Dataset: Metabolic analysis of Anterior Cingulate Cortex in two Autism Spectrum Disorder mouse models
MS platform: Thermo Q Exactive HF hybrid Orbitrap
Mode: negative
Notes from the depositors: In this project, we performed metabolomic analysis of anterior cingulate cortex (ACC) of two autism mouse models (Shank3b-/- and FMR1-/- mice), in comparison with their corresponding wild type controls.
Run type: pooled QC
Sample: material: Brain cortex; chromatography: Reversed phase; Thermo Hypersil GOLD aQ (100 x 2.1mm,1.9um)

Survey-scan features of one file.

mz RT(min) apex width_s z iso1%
234.9110 7.28 1.2e5 4 - -
116.9057 7.30 1.7e5 4 - -
115.8982 7.30 1.5e5 4 - -
236.0368 7.31 1.6e5 2 - -
323.0893 7.33 2.5e5 4 1 18
236.0421 7.33 1.6e5 1 - -
115.9432 7.34 1.5e5 6 - -
115.9444 7.35 1.3e5 3 - -
236.0367 7.37 1.7e5 1 - -
235.9122 7.40 1.4e5 4 - -
116.9068 7.40 1.7e5 3 - -
115.8994 7.40 1.5e5 6 - -
234.9134 7.40 1.2e5 8 - -
235.9057 7.42 1.7e5 1 1 22
116.9331 7.42 1.6e5 12 - -
115.9244 7.42 1.3e5 8 - -
235.0388 7.44 1.1e5 3 - -
135.0456 7.46 2.4e5 7 - -
236.0367 7.46 1.6e5 2 - -
115.9441 7.48 1.5e5 11 - -
116.9520 7.49 1.6e5 9 - -
115.9427 7.49 1.4e5 9 - -
235.9065 7.57 1.9e5 7 - -
116.9053 7.57 1.5e5 7 - -
185.1551 7.57 1.4e5 661 - -
236.0426 7.58 1.5e5 5 - -
235.9881 7.58 1.4e5 13 - -
235.9114 7.59 1.7e5 7 - -
236.0400 7.59 1.9e5 6 - -
115.9426 7.61 1.3e5 4 - -
509.2743 7.61 1.2e5 4 1 29
237.9782 7.63 1.3e5 147 - -
862.2806 7.64 1.4e5 5 1 38
116.9519 7.65 1.6e5 8 - -
115.9437 7.65 1.5e5 8 - -
236.0368 7.68 1.6e5 1 - -
115.8979 7.68 1.4e5 3 - -
235.9873 7.69 1.2e5 7 1 22
202.1089 7.69 4.5e5 4 1 11
116.9067 7.70 1.5e5 5 - -
115.8993 7.70 1.4e5 5 - -
183.0052 7.73 2.2e5 5 - -
121.0299 7.74 7.4e5 4 - -
236.0370 7.75 1.8e5 3 - -
235.9881 7.76 1.4e5 13 - -
236.0401 7.77 1.9e5 6 - -
116.9511 7.77 1.6e5 8 - -
235.0426 7.77 1.2e5 6 - -
115.9235 7.77 1.2e5 1 - -
235.0392 7.78 1.2e5 10 - -
235.9124 7.78 1.4e5 3 - -
115.8979 7.80 1.6e5 5 - -
116.9054 7.80 1.5e5 4 - -
116.9528 7.82 1.4e5 1 - -
1184.0358 7.82 2.4e5 4 1 23
236.0375 7.82 1.7e5 4 1 23
1184.5373 7.82 1.6e5 4 - -
1183.7857 7.83 2.0e5 3 2 114
236.0414 7.83 1.8e5 4 - -
235.0429 7.83 1.2e5 4 - -
235.9112 7.84 1.7e5 4 - -
121.0299 7.85 1.4e6 7 - -
115.9446 7.87 1.3e5 3 - -
116.9508 7.88 1.5e5 1 - -
115.9241 7.90 1.3e5 4 - -
236.0433 7.90 1.1e5 2 - -
116.9058 7.91 1.6e5 7 - -
236.0379 7.93 1.8e5 6 - -
115.9430 7.93 1.6e5 3 - -
116.9073 7.95 1.2e5 2 - -
236.0424 7.98 1.6e5 5 - -
235.9118 7.99 1.6e5 7 - -
116.9067 7.99 1.5e5 5 - -
235.9078 7.99 1.8e5 8 - -
599.2880 8.00 2.9e5 4 2 68
236.0385 8.01 1.8e5 7 - -
235.0406 8.01 1.3e5 13 - -
115.9240 8.02 1.4e5 2 - -
200.1297 8.03 1.6e5 4 - -
115.8993 8.03 1.6e5 6 - -
100.9340 8.04 7.7e5 87 - -
115.9427 8.05 1.6e5 3 1 15
116.9508 8.05 1.5e5 3 - -
115.9437 8.07 1.7e5 9 - -
116.9519 8.07 1.6e5 11 - -
115.8980 8.09 1.7e5 5 1 11
236.0933 8.10 4.7e5 4 1 12
116.9527 8.10 1.5e5 4 - -
134.0477 8.11 1.2e5 6 - -
116.9319 8.13 1.3e5 5 - -
235.9051 8.17 1.3e5 2 - -
187.0073 8.18 1.7e5 4 - -
115.9236 8.19 1.5e5 1 - -
116.9062 8.21 1.6e5 6 - -
168.1035 8.21 1.3e5 3 - -
234.9129 8.21 1.1e5 2 - -
145.0875 8.22 1.5e5 10 - -
236.0370 8.23 1.5e5 3 - -
255.0894 8.23 3.1e5 5 1 16
375.1319 8.23 2.2e5 5 1 24
115.0769 8.26 6.6e5 9 1 6
889.4047 8.26 1.3e5 6 2 81
235.9881 8.27 1.2e5 4 - -
115.8983 8.29 1.8e5 2 - -
235.9096 8.29 1.8e5 42 - -
234.9104 8.29 1.1e5 5 - -
564.2850 8.30 4.1e5 4 2 61
151.0405 8.31 1.7e5 8 - -
115.9431 8.31 1.9e5 7 - -
235.0401 8.32 1.3e5 9 - -
121.0300 8.32 7.0e5 232 - -
235.9058 8.32 1.7e5 2 - -
116.9317 8.33 1.1e5 3 - -
1258.5517 8.34 1.6e5 4 1 29
995.2564 8.34 1.2e5 4 - -
115.9234 8.34 1.2e5 2 - -
710.6094 8.34 1.5e5 3 - -
710.4664 8.34 1.4e5 3 - -
710.7525 8.35 1.4e5 4 - -
995.4562 8.35 1.3e5 3 - -
710.8959 8.35 1.2e5 4 - -
255.2264 8.35 1.2e5 3 - -
829.0455 8.35 1.1e5 5 2 108
1244.3219 8.35 6.0e5 4 2 82
1244.0710 8.35 5.0e5 4 2 128
1243.8204 8.35 2.0e5 4 - -
1258.3020 8.35 1.3e5 4 2 82
1115.5534 8.35 1.2e5 5 1 37
829.2126 8.35 1.2e5 4 3 104
829.3801 8.36 1.2e5 3 - -
115.9443 8.36 1.9e5 3 - -
116.9525 8.36 1.6e5 3 - -
283.2573 8.36 1.4e5 3 - -
236.0429 8.37 1.3e5 4 - -
460.1773 8.37 1.2e5 9 1 24
236.0365 8.38 1.5e5 5 - -
235.9869 8.39 1.1e5 4 - -
115.9430 8.40 1.9e5 7 - -
116.9511 8.40 1.6e5 7 - -
115.8997 8.41 1.1e5 1 - -
235.0419 8.42 1.2e5 5 - -
516.2688 8.46 1.3e5 4 1 24
115.9241 8.47 1.5e5 4 - -
235.9880 8.47 1.3e5 4 - -
234.9121 8.49 1.1e5 34 - -
116.9058 8.51 1.6e5 13 - -
235.0394 8.53 1.3e5 5 - -
115.8983 8.54 2.0e5 5 - -
171.1032 8.58 9.4e5 594 - -
236.0425 8.61 1.6e5 6 - -
235.9877 8.61 1.2e5 6 - -
236.0366 8.62 1.4e5 3 - -
115.8984 8.64 1.9e5 7 - -
235.9880 8.64 1.2e5 4 - -
173.1188 8.66 2.7e5 5 1 11
116.9508 8.66 1.4e5 2 - -
115.9239 8.69 2.1e5 1 - -
235.9876 8.69 1.1e5 3 - -
793.0148 8.70 1.3e5 4 - -
1245.6051 8.70 1.8e5 4 1 31
1245.3545 8.71 1.6e5 3 2 99
226.0072 8.71 1.3e5 5 - -
1246.1071 8.71 1.2e5 5 - -
115.9438 8.71 2.0e5 7 - -
235.0424 8.71 1.3e5 11 - -
225.0083 8.72 1.1e6 4 - -
383.9415 8.72 1.6e5 303 - -
235.9881 8.73 1.2e5 4 - -
236.0408 8.74 1.7e5 12 - -
116.9520 8.74 1.6e5 6 - -
384.9392 8.74 1.4e5 295 - -
215.1294 8.76 3.6e5 5 1 14
792.0186 8.78 2.0e5 5 3 115
954.8055 8.79 2.3e5 5 1 28
115.9233 8.79 2.0e5 1 - -
116.9311 8.79 1.4e5 2 - -
955.1394 8.81 2.2e5 4 - -
954.4718 8.81 1.5e5 5 1 74
997.1698 8.81 1.3e5 5 1 85
116.9524 8.82 1.6e5 2 - -
115.8974 8.83 1.6e5 2 - -
235.9053 8.83 1.3e5 2 - -
236.0362 8.83 1.3e5 4 - -
116.9049 8.83 1.3e5 2 - -
997.5044 8.84 2.0e5 5 1 32
997.8384 8.84 1.6e5 5 - -
458.1616 8.85 1.5e5 6 1 26
115.9162 8.86 1.2e5 3 - -
255.2277 8.87 1.8e5 3 - -
235.9882 8.89 1.2e5 7 - -
235.9056 8.90 1.4e5 2 - -
236.0364 8.91 1.3e5 2 - -
283.2575 8.93 1.5e5 12 - -
288.2187 8.93 1.4e5 6 - -
115.9441 8.94 2.5e5 7 - -
116.9513 8.94 2.0e5 18 - -
708.2084 8.94 1.3e5 5 - -
1254.3508 8.95 2.4e5 5 - -
235.9054 8.95 1.4e5 5 - -
116.9309 8.96 1.7e5 12 - -
